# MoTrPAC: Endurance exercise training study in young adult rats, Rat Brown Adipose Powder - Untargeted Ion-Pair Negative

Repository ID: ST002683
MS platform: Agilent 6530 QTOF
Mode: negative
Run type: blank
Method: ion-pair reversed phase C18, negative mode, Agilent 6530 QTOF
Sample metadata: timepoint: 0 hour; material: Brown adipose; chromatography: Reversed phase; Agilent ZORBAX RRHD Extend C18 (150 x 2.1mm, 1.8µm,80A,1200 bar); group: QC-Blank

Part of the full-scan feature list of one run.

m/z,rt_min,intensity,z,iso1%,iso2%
967.424,15.34,1.4e3,-,-,-
1146.409,15.34,1.3e3,-,-,-
1108.463,15.35,1.7e3,-,-,-
1160.424,15.35,1.5e3,-,-,-
490.354,15.35,1.3e3,-,-,-
351.221,15.37,2.9e3,-,-,-
381.246,15.37,2.5e3,1,41,-
395.149,15.37,1.6e3,-,-,-
1154.169,15.37,1.6e3,1,33,-
405.223,15.37,1.6e3,-,-,-
619.316,15.37,1.6e3,-,-,-
601.450,15.37,1.3e3,-,-,-
1004.337,15.39,1.7e3,1,49,-
363.222,15.40,1.9e3,-,-,-
478.294,15.42,3.8e3,1,25,-
665.340,15.42,2.2e3,-,-,-
662.368,15.42,1.9e3,-,-,-
1078.668,15.42,1.8e3,1,44,-
846.533,15.42,1.6e3,-,-,-
1163.647,15.42,1.3e3,-,-,-
1178.180,15.45,4.0e3,1,43,-
395.249,15.45,3.1e3,-,-,-
457.400,15.45,3.0e3,-,-,-
225.927,15.45,1.4e3,-,-,-
1030.353,15.47,1.3e3,1,49,-
444.307,15.50,2.3e3,-,-,-
920.027,15.52,2.2e3,-,-,-
439.274,15.52,2.0e3,-,-,-
335.221,15.52,1.5e3,-,-,-
743.811,15.52,1.3e3,-,-,-
599.321,15.54,2.8e3,1,50,-
526.459,15.54,1.7e3,1,46,-
906.012,15.55,2.8e3,1,26,-
529.434,15.55,2.3e3,1,45,-
483.300,15.55,2.1e3,-,-,-
424.391,15.55,1.6e3,-,-,-
976.973,15.55,1.4e3,-,-,-
125.983,15.55,1.4e3,-,-,-
913.769,15.57,2.0e3,-,-,-
527.327,15.57,1.3e3,-,-,-
388.209,15.59,1.4e3,-,-,-
737.488,15.60,3.7e3,1,56,-
558.266,15.60,2.9e3,-,-,-
464.286,15.60,2.8e3,-,-,-
643.238,15.60,2.2e3,-,-,-
728.216,15.60,2.1e3,-,-,-
813.193,15.60,1.8e3,-,-,-
341.316,15.60,1.7e3,-,-,-
538.354,15.60,1.7e3,1,53,-
461.313,15.62,1.4e3,-,-,-
736.057,15.64,3.4e3,-,-,-
520.314,15.64,2.6e3,1,28,-
1039.020,15.64,1.6e3,-,-,-
524.301,15.64,1.4e3,-,-,-
571.339,15.65,3.2e3,-,-,-
658.835,15.65,1.4e3,-,-,-
313.169,15.67,2.8e3,-,-,-
446.213,15.67,1.6e3,-,-,-
568.360,15.67,1.6e3,-,-,-
998.746,15.69,1.5e3,-,-,-
1168.701,15.69,1.4e3,-,-,-
828.791,15.70,1.6e3,-,-,-
1123.999,15.70,1.5e3,-,-,-
461.146,15.70,1.3e3,-,-,-
568.319,15.72,1.4e3,-,-,-
1075.968,15.74,2.1e3,-,-,-
543.341,15.75,4.2e3,1,42,-
954.253,15.75,3.1e3,-,-,-
995.972,15.75,1.9e3,-,-,-
783.086,15.77,1.5e3,-,-,-
409.264,15.77,1.3e3,-,-,-
585.354,15.79,4.3e3,1,41,-
798.277,15.79,1.4e3,-,-,-
657.832,15.79,1.3e3,-,-,-
990.989,15.80,2.4e3,-,-,-
267.233,15.80,1.5e3,-,-,-
472.247,15.82,2.5e3,-,-,-
722.042,15.82,1.4e3,-,-,-
1039.232,15.87,3.0e3,-,-,-
566.381,15.87,1.3e3,-,-,-
569.357,15.89,2.1e3,-,-,-
981.957,15.89,1.8e3,-,-,-
656.061,15.89,1.3e3,-,-,-
495.302,15.90,2.7e3,-,-,-
250.145,15.90,2.1e3,-,-,-
568.322,15.90,2.1e3,2,43,-
552.086,15.90,1.7e3,-,-,-
824.606,15.90,1.3e3,-,-,-
1083.723,15.92,1.8e3,-,-,-
910.995,15.94,2.0e3,-,-,-
494.327,15.94,2.0e3,-,-,-
1174.960,15.94,1.6e3,1,49,-
1066.934,15.95,2.0e3,-,-,-
1165.926,15.95,1.8e3,-,-,-
562.361,15.97,2.8e3,1,41,-
826.018,15.97,1.8e3,-,-,-
480.312,15.99,2.9e3,1,43,-
441.250,15.99,1.9e3,-,-,-
499.364,15.99,1.8e3,-,-,-
341.268,15.99,1.6e3,-,-,-
755.307,16.02,3.6e3,1,37,-
1180.196,16.02,2.5e3,1,53,-
1095.220,16.02,2.4e3,1,40,-
125.981,16.02,1.5e3,-,-,-
1010.241,16.04,4.0e3,1,27,-
869.276,16.04,1.9e3,-,-,-
395.949,16.04,1.4e3,-,-,-
391.252,16.05,1.7e3,-,-,-
741.039,16.05,1.4e3,-,-,-
585.529,16.07,3.6e3,1,47,-
437.144,16.09,4.3e3,1,25,49
419.239,16.09,3.9e3,-,-,-
425.188,16.09,2.1e3,-,-,-
434.169,16.09,1.7e3,-,-,-
923.866,16.09,1.4e3,1,83,-
528.475,16.10,1.8e3,1,48,-
1082.719,16.12,1.8e3,-,-,-
1004.001,16.12,1.4e3,-,-,-
1005.005,16.14,1.8e3,-,-,-
727.023,16.14,1.3e3,-,-,-
997.742,16.15,1.9e3,-,-,-
1160.944,16.17,2.4e3,-,-,-
669.457,16.17,1.5e3,-,-,-
919.023,16.17,1.4e3,-,-,-
358.199,16.19,1.7e3,-,-,-
827.786,16.19,1.4e3,-,-,-
882.611,16.19,1.3e3,-,-,-
732.451,16.20,2.0e3,1,41,-
1151.911,16.20,1.7e3,1,36,-
125.982,16.20,1.6e3,-,-,-
448.229,16.20,1.3e3,-,-,-
463.160,16.22,1.4e3,-,-,-
1080.949,16.24,2.3e3,-,-,-
568.318,16.24,1.4e3,-,-,-
1124.209,16.27,3.2e3,-,-,-
812.002,16.27,1.7e3,-,-,-
1089.982,16.30,2.1e3,-,-,-
869.274,16.32,1.9e3,-,-,-
269.248,16.34,4.0e3,1,29,-
896.979,16.34,1.8e3,-,-,-
743.814,16.34,1.5e3,-,-,-
391.297,16.37,1.6e3,-,-,-
494.329,16.39,2.3e3,1,42,-
492.319,16.40,3.2e3,1,44,-
496.306,16.40,1.9e3,-,-,-
444.249,16.42,2.0e3,1,44,-
543.391,16.42,1.3e3,-,-,-
443.248,16.44,3.2e3,-,-,-
467.287,16.44,3.0e3,1,48,-
913.583,16.44,1.5e3,-,-,-
507.247,16.44,1.3e3,-,-,-
496.315,16.52,1.4e3,-,-,-
417.324,16.52,1.3e3,-,-,-
748.484,16.59,3.2e3,1,50,-
459.327,16.60,3.2e3,1,43,-
716.459,16.60,1.9e3,1,67,-
685.490,16.60,1.7e3,-,-,-
494.299,16.64,4.4e3,-,-,-
299.155,16.64,1.8e3,-,-,-
904.525,16.64,1.6e3,-,-,-
572.313,16.65,2.4e3,1,40,-
844.583,16.72,1.4e3,-,-,-
474.978,16.72,1.3e3,-,-,-
415.323,16.78,2.4e3,-,-,-
328.198,16.82,4.3e3,-,-,-
545.282,16.82,2.2e3,-,-,-
958.640,16.83,1.8e3,-,-,-
387.026,16.83,1.6e3,-,-,-
793.583,16.83,1.5e3,-,-,-
851.540,16.85,4.1e3,1,45,-
885.586,16.85,1.8e3,-,-,-
706.547,16.85,1.3e3,-,-,-
789.549,16.87,1.3e3,-,-,-
369.301,16.90,2.2e3,-,-,-
906.538,16.90,1.7e3,-,-,-
484.277,16.92,3.9e3,-,-,-
708.495,16.92,3.2e3,-,-,-
905.530,16.95,1.5e3,-,-,-
485.278,16.97,1.3e3,-,-,-
313.169,16.98,2.7e3,-,-,-
928.530,17.00,1.6e3,-,-,-
803.615,17.00,1.5e3,-,-,-
748.570,17.00,1.4e3,-,-,-
749.554,17.00,1.3e3,-,-,-
498.294,17.00,1.3e3,-,-,-
945.575,17.00,1.3e3,-,-,-
627.550,17.02,1.3e3,-,-,-
1075.484,17.02,1.3e3,-,-,-
496.306,17.03,1.7e3,-,-,-
453.220,17.05,3.3e3,1,26,-
1029.873,17.05,3.0e3,1,61,33
613.560,17.05,2.6e3,1,55,-
821.501,17.05,1.7e3,-,-,-
820.492,17.05,1.6e3,-,-,-
1011.864,17.07,1.7e3,1,92,70
778.575,17.07,1.5e3,-,-,-
671.521,17.07,1.3e3,-,-,-
141.017,17.08,3.2e3,-,-,-
983.816,17.08,2.4e3,1,76,-
467.171,17.08,2.3e3,-,-,-
